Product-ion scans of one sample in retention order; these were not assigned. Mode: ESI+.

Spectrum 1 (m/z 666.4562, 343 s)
[666.4580,47] [664.4622,15] [663.4595,28] [607.3901,6] [581.3942,8] [580.3878,37] [579.3853,100] [563.3939,9] [460.3604,12] [363.2391,6] [317.1996,7] [315.1848,19] [299.1880,10] [236.1330,7]

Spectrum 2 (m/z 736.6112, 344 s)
[736.6110,100] [499.3784,5] [498.3753,14] [481.3660,1] [480.3665,4] [476.3821,2] [475.3782,10] [474.3760,32] [457.3673,2] [456.3651,5] [237.1379,1] [236.1340,12] [144.0784,2]

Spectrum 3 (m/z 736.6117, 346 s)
[736.6106,100] [499.3789,4] [498.3763,14] [481.3668,2] [480.3658,5] [476.3818,2] [475.3789,11] [474.3748,37] [457.3683,2] [456.3634,5] [237.1368,1] [236.1342,12] [162.0919,1] [144.0794,2]

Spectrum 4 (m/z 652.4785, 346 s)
[652.4786,100] [649.4323,1] [499.3810,5] [498.3762,15] [480.3642,5] [392.2480,2] [391.2450,11] [390.2415,44] [372.2300,6] [237.1363,2] [236.1339,16] [144.0802,3]

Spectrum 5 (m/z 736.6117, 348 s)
[736.6111,100] [499.3786,4] [498.3761,13] [481.3679,1] [480.3644,4] [476.3805,2] [475.3778,9] [474.3756,35] [457.3676,1] [456.3634,5] [236.1340,11] [144.0795,2]

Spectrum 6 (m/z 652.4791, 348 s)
[652.4789,100] [500.3828,2] [499.3802,12] [498.3753,34] [491.3681,2] [480.3648,6] [391.2458,6] [390.2417,27] [372.2300,6] [345.1939,2] [331.2144,2] [237.1373,2] [236.1343,18] [144.0794,3]

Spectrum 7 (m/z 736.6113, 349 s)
[736.6108,100] [499.3787,4] [498.3760,14] [480.3643,3] [476.3827,2] [475.3797,10] [474.3752,34] [457.3682,1] [456.3646,5] [237.1389,1] [236.1345,12] [144.0787,2]

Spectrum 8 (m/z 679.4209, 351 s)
[679.4196,100] [677.4327,10] [644.4962,6] [643.5001,19] [642.4938,39] [528.3882,3] [498.3768,4] [474.3763,9] [416.2620,3] [404.2596,3] [332.1596,3] [331.1773,4] [260.1366,3] [236.1334,6]

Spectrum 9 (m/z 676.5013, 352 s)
[673.4089,5] [644.4968,12] [643.4985,47] [642.4952,100] [528.3859,8] [515.3745,4] [475.3789,10] [474.3751,28] [456.3634,8] [404.2576,10] [332.1618,7] [319.1525,4] [260.1352,8] [236.1350,10]

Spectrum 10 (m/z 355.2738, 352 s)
[355.2724,100] [353.2652,2] [323.1970,2] [322.0385,2] [263.2264,2] [230.1225,2] [211.1296,2] [149.1102,2] [143.0625,2] [135.0925,2] [123.0896,2] [107.0610,3] [95.0566,3] [81.0429,3]

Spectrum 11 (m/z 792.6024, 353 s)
[775.5939,4] [774.5909,7] [758.5872,13] [757.5839,55] [756.5807,100] [497.3643,7] [496.3605,24] [478.3484,4] [236.1331,4]

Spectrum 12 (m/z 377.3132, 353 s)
[377.3130,70] [253.1799,9] [252.1728,10] [251.1656,9] [197.1142,9] [183.0973,6] [171.0966,11] [160.0995,8] [159.0952,54] [158.0832,15] [157.0794,100] [149.1100,11] [142.0547,8] [107.0589,7]

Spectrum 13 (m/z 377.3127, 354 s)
[377.3123,65] [253.1790,8] [252.1721,12] [251.1639,14] [237.1487,7] [211.1304,8] [197.1140,8] [183.0973,8] [171.0967,10] [159.0953,59] [158.0837,16] [157.0795,100] [149.1105,11] [142.0540,7]

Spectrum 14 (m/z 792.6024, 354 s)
[775.5940,3] [774.5910,6] [758.5866,13] [757.5831,55] [756.5797,100] [497.3634,7] [496.3607,24] [478.3480,5] [236.1344,4]

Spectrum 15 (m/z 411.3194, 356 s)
[409.3029,100] [393.3071,43] [391.2907,53] [285.1719,41] [268.1690,76] [267.1603,79] [223.1320,43] [197.1151,58] [195.0988,41] [173.0752,44] [157.0793,83] [147.0947,40] [95.0563,40] [83.0552,46]

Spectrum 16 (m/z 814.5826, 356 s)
[814.5839,85] [812.5668,9] [811.5673,7] [756.5165,10] [755.5099,17] [737.4982,10] [729.5199,12] [728.5176,42] [727.5150,100] [725.4990,7] [712.5233,8] [711.5181,15] [481.2887,9] [184.0540,72]

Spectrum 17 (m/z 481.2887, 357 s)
[481.2885,100] [479.3878,2] [479.3135,13] [478.3998,3] [463.3160,2] [357.2234,2] [356.2198,11] [355.2159,47] [323.0469,2] [237.1409,1] [236.1346,4] [184.0556,2] [147.0948,2] [107.0212,2]

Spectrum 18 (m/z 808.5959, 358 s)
[808.5942,77] [806.5798,10] [790.5842,6] [773.5787,7] [772.5762,13] [749.5187,13] [726.5015,7] [725.4966,20] [723.5280,12] [722.5274,44] [721.5248,100] [705.5300,15] [496.3604,6] [184.0536,9]

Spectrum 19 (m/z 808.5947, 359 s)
[808.5931,83] [806.5822,21] [788.5695,17] [773.5786,13] [772.5751,21] [749.5158,14] [725.4998,33] [723.4885,11] [722.5286,50] [721.5249,100] [705.5289,14] [512.3571,13] [465.2912,13] [184.0533,17]

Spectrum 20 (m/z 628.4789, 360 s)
[628.4785,100] [476.3818,2] [475.3786,11] [474.3756,36] [457.3670,2] [456.3642,7] [391.2455,6] [390.2417,24] [372.2306,6] [237.1367,3] [236.1340,20] [162.0912,1] [144.0789,3]

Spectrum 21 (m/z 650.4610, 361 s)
[650.4611,30] [591.3851,5] [577.4242,3] [576.4225,8] [565.3967,7] [564.3941,36] [563.3904,100] [547.3954,5] [307.1398,4]

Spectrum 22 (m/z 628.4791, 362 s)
[628.4783,100] [625.4046,2] [476.3834,2] [475.3781,12] [474.3749,38] [456.3645,7] [391.2448,6] [390.2412,25] [372.2296,6] [343.2383,2] [325.2271,2] [237.1363,3] [236.1336,21] [144.0794,3]

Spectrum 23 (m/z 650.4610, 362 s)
[650.4596,23] [647.4269,4] [591.3839,4] [577.4243,4] [576.4218,10] [565.3985,8] [564.3940,38] [563.3902,100] [548.3986,4] [547.3934,4] [474.3754,3] [391.2765,4] [307.1383,4]

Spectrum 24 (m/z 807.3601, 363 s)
[807.3595,55] [696.3093,7] [695.3050,16] [584.2535,9] [583.2505,25] [472.1982,15] [471.1946,55] [361.1436,3] [360.1413,20] [359.1379,100] [248.0829,13] [247.0796,98] [135.0179,34]

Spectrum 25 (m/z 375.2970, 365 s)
[375.2968,100] [251.1633,40] [250.1563,58] [249.1489,61] [236.1374,13] [235.1330,40] [234.1242,15] [223.1314,21] [211.1301,14] [209.1149,27] [197.1133,12] [195.0986,21] [159.0952,12] [157.0790,30]

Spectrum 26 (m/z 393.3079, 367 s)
[391.2768,28] [375.2959,73] [267.1597,52] [266.1528,27] [251.1631,61] [250.1575,62] [249.1490,100] [247.1336,47] [236.1367,29] [235.1320,46] [223.1315,34] [209.1163,45] [197.1143,34] [157.0800,81]

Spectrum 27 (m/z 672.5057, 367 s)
[672.5054,100] [670.4869,4] [655.4922,4] [654.4941,7] [589.4048,3] [575.4982,8] [503.4104,9] [502.4073,29] [484.3965,5] [407.2426,4] [406.2365,17] [388.2272,5] [236.1338,13] [144.0777,3]

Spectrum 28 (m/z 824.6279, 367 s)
[824.6270,81] [822.6053,20] [788.6071,26] [775.5957,51] [774.5914,100] [757.5836,17] [756.5806,43] [707.5311,25] [706.5278,59] [653.4825,28] [652.4771,79] [512.3570,17] [498.3755,51] [184.0544,23]

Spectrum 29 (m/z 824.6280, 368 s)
[824.6272,75] [822.6083,19] [788.6098,17] [775.5933,54] [774.5897,100] [757.5864,16] [756.5801,34] [707.5285,19] [706.5241,40] [653.4826,32] [652.4776,63] [512.3545,20] [498.3765,36] [184.0538,19]

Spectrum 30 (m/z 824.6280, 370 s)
[824.6175,89] [822.6102,44] [821.7086,20] [788.6136,19] [775.5953,55] [774.5931,100] [756.5795,30] [706.5245,18] [653.4834,38] [652.4811,86] [499.3765,24] [498.3752,71] [236.1339,22] [184.0538,37]

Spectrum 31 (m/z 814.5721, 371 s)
[814.5795,29] [812.5601,9] [811.5576,9] [756.5158,4] [755.5131,8] [728.5186,14] [727.5137,29] [726.5063,4] [725.4955,13] [724.4862,18] [723.4838,6] [711.5189,4] [185.0578,6] [184.0541,100]

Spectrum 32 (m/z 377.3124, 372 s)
[377.3124,47] [375.2969,60] [252.1768,24] [251.1673,22] [237.1521,23] [236.1382,30] [199.1284,19] [197.1146,25] [171.0963,19] [159.0938,48] [157.0791,100] [107.0589,22] [95.0571,25] [83.0561,25]

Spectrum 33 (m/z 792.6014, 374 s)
[792.5975,20] [790.5822,40] [789.5746,27] [776.5981,15] [775.5945,54] [774.5922,100] [757.5826,12] [756.5801,23] [704.5168,12] [703.5130,33] [498.3759,17] [496.3601,16] [236.1343,13] [184.0543,27]

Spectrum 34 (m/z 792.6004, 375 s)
[792.6001,37] [790.5848,52] [776.5986,16] [775.5953,55] [774.5916,97] [772.5773,15] [756.5794,18] [704.5189,10] [703.5163,28] [512.3552,13] [498.3754,17] [496.3595,16] [236.1335,16] [184.0542,100]

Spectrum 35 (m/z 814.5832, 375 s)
[814.5825,62] [812.5602,23] [755.5052,11] [748.5765,7] [729.5218,11] [728.5201,36] [727.5160,78] [726.5042,14] [725.4968,32] [711.5221,9] [474.3691,7] [463.2785,10] [185.0568,11] [184.0541,100]

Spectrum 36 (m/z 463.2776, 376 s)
[463.2775,100] [373.2259,1] [356.2196,10] [355.2161,36]

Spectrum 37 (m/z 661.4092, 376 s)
[661.4087,100] [659.4265,9] [658.4861,2] [658.4202,5] [520.4686,3] [389.2273,1] [371.2095,3] [369.1941,2] [359.2070,2] [333.2341,1] [333.1937,4] [331.1798,1] [315.1836,3] [313.1673,6]

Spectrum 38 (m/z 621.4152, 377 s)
[621.4156,23] [619.4348,9] [558.0165,29] [541.0108,11] [540.0043,100] [477.9866,37] [475.9935,21] [455.9856,19] [415.9667,15] [413.9693,14] [393.9651,19] [331.9425,9] [273.1719,38] [173.1118,16]

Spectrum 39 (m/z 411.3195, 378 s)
[411.3174,12] [394.3111,7] [393.3081,21] [369.2316,4] [215.1261,8] [213.1102,8] [192.0914,16] [191.0879,100] [187.0933,5] [175.0916,25] [174.0794,16] [173.0758,99] [147.0584,4] [145.0786,6]

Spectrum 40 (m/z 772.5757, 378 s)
[769.5430,9] [756.5698,14] [755.5688,53] [754.5638,100] [752.5976,6] [751.5953,19] [733.5846,15] [625.3760,7] [496.3597,20] [495.3461,8] [494.3439,18] [475.3785,5] [474.3745,6] [236.1335,12]

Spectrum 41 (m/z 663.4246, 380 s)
[663.4238,100] [661.4432,2] [660.4256,1] [541.3465,1] [527.3365,1] [474.3733,1] [430.2756,1] [388.2091,2] [387.2072,7] [343.2146,1] [333.2331,2] [332.1824,4] [331.1786,19] [236.1314,1]

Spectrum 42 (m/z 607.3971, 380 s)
[607.3976,100] [605.4107,11] [573.4653,7] [424.2855,11] [423.2808,21] [332.1824,10] [331.1790,55] [317.1978,6] [300.1876,4] [299.1874,24] [287.2251,6] [208.0838,5] [207.0820,48] [109.0741,4]

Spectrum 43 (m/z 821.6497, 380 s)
[819.4939,16] [818.5555,15] [763.5336,14] [736.5418,50] [735.5399,100] [719.5486,16] [499.3769,22] [498.3769,99] [480.3650,15] [411.3189,48] [236.1330,22] [207.9805,14] [191.0867,21] [184.0529,13]

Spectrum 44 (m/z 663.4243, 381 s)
[663.4235,100] [661.4351,1] [660.4256,1] [541.3458,1] [528.3389,1] [527.3307,2] [474.3767,1] [388.2100,1] [387.2070,6] [333.2312,1] [332.1819,2] [331.1786,10]

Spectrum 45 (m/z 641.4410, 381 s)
[641.4344,100] [639.4096,37] [624.4301,40] [623.4297,59] [549.3876,18] [531.3771,18] [395.2883,28] [277.2023,57] [273.1714,22] [159.0959,20] [147.0942,18] [145.0794,18] [135.0935,20] [97.0367,33]

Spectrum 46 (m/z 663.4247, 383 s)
[663.4242,100] [661.4391,16] [660.4271,18] [528.3306,3] [527.3311,8] [359.2100,3] [358.2019,3] [357.1992,3] [344.2191,2] [343.2151,2] [341.1974,3] [331.1788,3] [277.1656,3] [275.1493,2]

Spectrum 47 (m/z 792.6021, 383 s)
[792.6002,94] [790.5822,28] [789.5723,22] [776.6008,17] [775.5944,61] [774.5907,100] [757.5831,18] [756.5823,33] [702.5001,23] [652.4773,29] [512.3549,30] [498.3753,51] [236.1349,21] [184.0544,26]

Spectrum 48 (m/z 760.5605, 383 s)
[758.5930,69] [746.5587,16] [684.5554,17] [672.5260,42] [671.5234,100] [599.5012,15] [598.4905,24] [474.3748,15] [308.2486,11] [290.2357,16] [275.2249,11] [272.2448,25] [236.1334,11] [138.0678,25]

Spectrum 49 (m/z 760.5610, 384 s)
[758.5931,72] [747.5622,8] [746.5585,21] [685.5590,8] [684.5530,15] [673.5282,9] [672.5269,52] [671.5233,100] [599.5003,15] [598.4906,16] [575.5023,8] [474.3751,17] [236.1331,10] [138.0679,7]

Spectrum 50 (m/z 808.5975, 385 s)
[808.5969,100] [806.5822,71] [790.5885,29] [775.5983,23] [774.5918,36] [756.5832,29] [727.5145,67] [721.5109,35] [720.5094,76] [719.5100,45] [652.4777,27] [498.3756,59] [236.1340,32] [184.0548,18]

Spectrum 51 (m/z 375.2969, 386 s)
[375.2962,100] [251.1631,38] [250.1562,73] [249.1493,65] [236.1370,16] [235.1326,46] [234.1241,13] [223.1319,27] [211.1305,16] [209.1147,39] [208.1061,15] [197.1139,16] [195.0987,24] [157.0791,36]

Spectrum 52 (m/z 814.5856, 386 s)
[814.5850,49] [796.6364,6] [778.6207,9] [755.5106,7] [730.5304,5] [729.5255,16] [728.5180,45] [727.5146,100] [712.5225,7] [711.5198,14] [656.5107,6] [502.4058,5] [335.2086,5] [184.0540,8]

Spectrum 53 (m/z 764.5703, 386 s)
[764.5705,100] [762.6259,13] [749.5780,10] [748.5753,27] [747.5648,16] [746.5598,30] [629.4817,8] [628.4784,21] [526.3359,6] [508.3234,8] [475.3788,14] [474.3754,48] [456.3649,6] [236.1342,21]

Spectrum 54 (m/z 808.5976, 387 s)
[808.5966,90] [806.5833,79] [790.5875,24] [774.5916,27] [757.5831,20] [756.5824,46] [727.5147,100] [720.5107,34] [719.5095,53] [652.4778,25] [498.3777,45] [379.2748,37] [236.1337,32] [184.0532,27]

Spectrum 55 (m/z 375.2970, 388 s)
[375.2963,100] [251.1639,37] [250.1548,66] [249.1487,64] [236.1373,18] [235.1331,44] [234.1260,17] [223.1302,32] [221.1142,13] [211.1309,16] [209.1152,28] [197.1132,12] [195.0987,19] [157.0791,35]

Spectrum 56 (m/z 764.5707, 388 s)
[764.5696,100] [762.6261,16] [749.5793,5] [748.5720,13] [747.5615,17] [746.5610,33] [629.4820,9] [628.4794,22] [526.3339,5] [508.3249,8] [475.3782,13] [474.3748,46] [456.3638,7] [236.1343,20]

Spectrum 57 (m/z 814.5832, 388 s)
[814.5833,48] [778.6226,3] [756.5150,4] [755.5110,9] [730.5276,3] [729.5222,15] [728.5185,45] [727.5148,100] [712.5203,7] [711.5190,13] [656.5110,4] [335.2092,5] [185.0583,3] [184.0540,71]

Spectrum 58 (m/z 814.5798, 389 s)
[814.5836,42] [756.5117,4] [755.5107,6] [729.5238,12] [728.5178,40] [727.5146,83] [712.5220,5] [711.5197,11] [335.2092,3] [185.0573,7] [184.0540,100]

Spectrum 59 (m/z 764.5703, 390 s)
[764.5697,100] [762.6257,62] [751.5946,13] [750.5918,43] [748.5733,22] [747.5635,16] [746.5607,30] [732.5770,14] [629.4814,15] [628.4778,31] [498.3778,13] [475.3784,17] [474.3741,60] [236.1339,28]

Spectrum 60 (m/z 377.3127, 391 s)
[377.3123,84] [375.2968,21] [253.1796,7] [251.1649,8] [250.1564,9] [249.1489,10] [197.1145,8] [171.0965,10] [160.0990,8] [159.0953,61] [158.0831,14] [157.0796,100] [149.1098,12] [142.0544,8]

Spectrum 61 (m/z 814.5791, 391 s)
[814.5824,32] [812.5698,3] [755.5119,5] [729.5226,9] [728.5179,29] [727.5144,60] [726.5026,3] [725.5001,6] [712.5214,3] [711.5189,8] [185.0573,7] [184.0541,100]

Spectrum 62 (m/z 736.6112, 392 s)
[736.6110,100] [499.3789,5] [498.3757,15] [481.3683,1] [480.3647,4] [476.3807,2] [475.3784,11] [474.3752,38] [457.3665,2] [456.3644,6] [237.1373,2] [236.1341,14] [144.0790,2]

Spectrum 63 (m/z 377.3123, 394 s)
[377.3124,77] [375.2970,15] [253.1789,8] [252.1716,9] [251.1643,9] [249.1495,9] [197.1137,7] [171.0963,10] [160.0982,7] [159.0952,63] [158.0823,15] [157.0794,100] [149.1102,11] [142.0552,8]

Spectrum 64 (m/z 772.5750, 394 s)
[772.5754,7] [769.6052,5] [757.5770,6] [756.5743,21] [755.5680,55] [754.5644,100] [751.5948,5] [499.3805,8] [498.3751,23] [493.3323,5] [492.3287,16] [480.3619,4] [474.3177,4] [236.1339,11]

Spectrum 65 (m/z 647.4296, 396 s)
[647.4290,100] [645.4471,2] [608.4362,2] [607.4345,5] [510.4852,1] [372.2156,1] [371.2127,3] [355.2159,2] [333.2321,1] [315.1830,3] [299.1862,1] [265.1815,1] [209.1136,1] [183.0981,1]

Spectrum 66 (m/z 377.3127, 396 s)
[377.3112,55] [375.2950,10] [252.1717,16] [251.1641,9] [237.1504,10] [197.1152,10] [183.0970,8] [171.0963,10] [160.0991,9] [159.0958,59] [158.0831,17] [157.0785,100] [149.1093,12] [142.0542,9]

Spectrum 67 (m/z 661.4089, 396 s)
[661.4086,100] [659.4301,5] [658.4327,1] [561.4888,2] [529.3385,2] [528.3339,5] [527.3313,16] [385.1907,5] [359.2126,3] [357.1923,2] [329.1622,8] [315.1857,5] [285.2111,2] [269.2105,2]

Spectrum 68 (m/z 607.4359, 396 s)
[607.4351,100] [533.3950,9] [515.3873,13] [251.1646,8] [237.1494,9] [223.1329,9] [211.1315,8] [209.1141,8] [197.1142,12] [195.0979,7] [185.1141,8] [183.0974,12] [171.0975,9] [107.0597,8]

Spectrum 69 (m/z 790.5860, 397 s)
[790.5853,100] [775.5934,10] [774.5900,26] [773.5800,11] [772.5745,19] [703.5140,10] [685.5038,9] [616.5018,19] [615.4985,45] [528.3512,13] [499.3810,10] [498.3760,28] [236.1346,16] [184.0538,12]

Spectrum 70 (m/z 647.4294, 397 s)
[647.4307,100] [645.4370,36] [644.4357,16] [511.4876,10] [510.4841,51] [341.1982,4] [340.1855,10] [339.1821,7] [328.2214,10] [327.2183,15] [322.1767,8] [321.1730,10] [315.1843,4] [173.1149,5]

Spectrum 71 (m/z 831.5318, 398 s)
[829.4926,9] [828.5828,4] [815.5271,12] [814.5191,49] [813.5160,100] [751.5967,8] [734.5970,7] [733.5886,17] [637.4805,4] [570.4689,8] [536.2889,4] [535.2849,12] [533.2702,9] [184.0542,4]

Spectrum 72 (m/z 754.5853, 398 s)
[754.5847,12] [752.5699,19] [737.5814,6] [736.5762,12] [685.5588,6] [684.5551,16] [672.5269,33] [671.5244,100] [669.4719,19] [654.4822,8] [653.4730,15] [614.4633,7] [599.5021,8] [460.3582,14]

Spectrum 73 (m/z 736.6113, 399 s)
[736.6105,100] [717.5510,5] [716.5469,11] [499.3792,5] [498.3756,15] [480.3645,5] [476.3801,2] [475.3784,11] [474.3748,39] [460.3586,4] [457.3675,2] [456.3640,6] [236.1340,15] [144.0789,2]

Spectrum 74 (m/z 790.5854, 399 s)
[790.5856,100] [775.5936,10] [774.5882,22] [773.5782,9] [772.5736,19] [704.5164,13] [703.5139,31] [616.5002,10] [615.4991,26] [528.3511,14] [510.3382,8] [498.3753,22] [236.1341,11] [184.0542,12]

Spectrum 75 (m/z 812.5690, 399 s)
[812.5671,43] [810.6160,4] [809.5831,4] [809.5190,3] [753.4918,5] [728.5175,7] [727.5098,27] [726.5029,49] [725.4983,100] [709.5074,4] [599.3894,3] [333.1926,6] [184.0546,29]

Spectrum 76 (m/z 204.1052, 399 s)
[175.0612,3] [163.0801,3] [158.0958,100] [156.1540,4] [149.0500,3] [116.0416,4] [102.0266,6] [98.0689,45] [88.0111,4] [74.0333,4] [69.0378,5]

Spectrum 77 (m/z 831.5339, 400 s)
[829.5092,78] [815.5237,11] [814.5179,42] [813.5153,100] [751.6125,8] [734.5920,9] [733.5906,29] [571.4750,11] [570.4738,25] [535.2845,13] [533.2693,9] [498.3780,15] [236.1338,8] [184.0537,11]

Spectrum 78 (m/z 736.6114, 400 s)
[736.6108,100] [717.5512,3] [716.5477,6] [499.3795,5] [498.3761,16] [481.3672,2] [480.3651,5] [476.3814,2] [475.3785,12] [474.3749,40] [460.3591,2] [456.3634,6] [236.1341,15] [144.0788,2]

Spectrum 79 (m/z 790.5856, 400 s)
[790.5856,100] [775.5935,10] [775.4998,7] [774.5892,19] [773.5802,8] [772.5752,18] [705.5245,10] [704.5153,23] [703.5133,52] [528.3514,11] [510.3409,7] [498.3764,21] [236.1330,12] [184.0547,12]

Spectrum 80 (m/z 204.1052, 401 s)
[169.0543,4] [159.0948,3] [158.0958,100] [156.1539,5] [116.0424,10] [102.0266,13] [99.0712,3] [98.0681,38] [96.0514,3] [88.0102,7] [81.0412,4]

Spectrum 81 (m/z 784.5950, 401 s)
[784.5909,100] [782.6031,53] [766.5833,21] [764.5746,23] [750.5887,41] [703.5152,41] [698.5090,28] [697.5057,79] [696.5060,78] [475.3789,23] [474.3748,82] [456.3647,19] [236.1344,37] [184.0547,64]

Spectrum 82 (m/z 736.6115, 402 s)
[736.6105,100] [716.5493,1] [499.3784,5] [498.3761,16] [481.3670,1] [480.3647,5] [476.3815,2] [475.3784,12] [474.3749,39] [457.3679,2] [456.3631,6] [237.1373,2] [236.1338,15] [144.0792,2]

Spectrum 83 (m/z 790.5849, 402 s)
[790.5842,100] [787.5926,6] [775.5952,10] [774.5919,22] [773.5767,7] [772.5757,14] [705.5244,8] [704.5181,28] [703.5135,60] [687.5178,8] [499.3781,8] [498.3755,25] [236.1344,11] [184.0541,8]

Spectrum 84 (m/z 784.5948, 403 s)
[784.5927,100] [782.5840,59] [766.5854,27] [750.5890,50] [703.5150,32] [698.5051,23] [697.5057,76] [696.5048,98] [684.5015,22] [628.4764,19] [474.3745,93] [456.3646,23] [236.1343,42] [184.0536,63]

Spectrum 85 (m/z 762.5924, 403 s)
[760.6011,12] [759.5944,23] [746.5840,16] [745.5822,55] [744.5787,100] [673.5286,8] [672.5264,29] [671.5201,9] [575.5010,7] [498.3761,16] [484.3594,16] [482.3445,13] [474.3746,12] [236.1338,17]

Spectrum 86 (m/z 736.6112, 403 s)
[736.6105,100] [499.3794,5] [498.3755,16] [481.3672,1] [480.3653,5] [476.3795,2] [475.3787,11] [474.3751,39] [457.3668,2] [456.3631,6] [237.1375,1] [236.1343,14] [144.0787,2]

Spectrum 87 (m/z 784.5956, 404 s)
[784.5937,100] [782.5800,49] [766.5847,24] [751.5955,26] [750.5898,38] [703.5128,26] [697.5092,54] [696.5075,85] [628.4791,25] [475.3768,24] [474.3749,82] [456.3644,22] [236.1340,38] [184.0543,44]

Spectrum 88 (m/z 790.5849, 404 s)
[790.5850,100] [788.6423,9] [775.5926,19] [774.5891,37] [772.5728,9] [704.5176,31] [703.5135,66] [687.5187,9] [528.3509,10] [512.3541,10] [499.3777,8] [498.3751,26] [236.1334,12] [184.0537,15]

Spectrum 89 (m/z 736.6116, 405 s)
[736.6110,100] [499.3796,5] [498.3758,16] [481.3676,2] [480.3645,5] [476.3804,2] [475.3785,11] [474.3752,40] [457.3677,2] [456.3641,6] [237.1373,2] [236.1340,14] [144.0793,2]

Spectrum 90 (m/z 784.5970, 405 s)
[784.5954,100] [782.5843,49] [766.5872,27] [751.5942,20] [750.5897,38] [697.5076,30] [696.5063,61] [628.4777,27] [475.3794,21] [474.3759,70] [456.3619,20] [393.2906,29] [236.1334,33] [184.0541,35]

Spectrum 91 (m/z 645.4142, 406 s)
[645.4127,100] [643.4324,2] [370.1989,1] [369.1951,4] [355.2150,1] [333.2323,1] [315.1803,1] [314.1700,3] [313.1669,13] [273.1723,1]

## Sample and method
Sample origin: Craterellus tubaeformis
Instrument: impact HD
Material: mushroom fruiting body tissue
Setting: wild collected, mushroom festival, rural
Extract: methanol
Data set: Mount Pisgah Mushrooms 2019 Samples
Keywords: Mushrooms, Mount Pisgah
